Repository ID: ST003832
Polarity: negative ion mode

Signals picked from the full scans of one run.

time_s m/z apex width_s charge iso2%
234 869.188 7.3e4 27 - -
234 491.084 7.0e4 32 - -
234 469.067 5.9e4 14 - -
234 225.796 5.7e4 4 - -
234 376.070 5.7e4 4 - -
234 975.215 5.2e4 30 - -
234 349.031 4.9e4 61 - -
236 749.145 4.3e5 16 1 -
236 468.117 3.9e5 36 - -
236 855.173 3.4e5 21 1 12
236 748.148 2.2e5 16 - -
236 294.994 1.9e5 57 - -
236 961.201 1.8e5 30 1 -
236 854.176 1.6e5 18 - -
236 244.047 1.4e5 66 - -
236 160.025 6.4e4 28 - -
236 128.981 6.0e4 22 - -
236 868.190 5.1e4 10 - -
236 163.015 5.1e4 22 - -
236 141.067 4.8e4 12 - -
236 401.059 4.7e4 25 - -
236 869.581 4.5e4 18 - -
237 467.121 1.9e5 39 - -
237 943.190 1.2e5 19 - -
237 573.076 7.5e4 29 - -
237 130.999 7.1e4 40 - -
237 915.191 4.9e4 26 - -
239 406.053 6.2e4 37 - -
239 393.032 5.8e4 19 - -
240 154.999 5.4e5 31 - -
240 142.999 2.5e5 15 - -
240 259.046 1.6e5 21 - -
240 335.043 1.1e5 12 - -
240 269.026 7.4e4 31 - -
240 259.031 5.0e4 41 - -
240 413.059 4.8e4 24 - -
240 220.047 4.6e4 9 - -
242 471.106 5.0e5 43 1 -
242 405.049 5.0e5 46 - -
242 192.049 2.7e5 18 - -
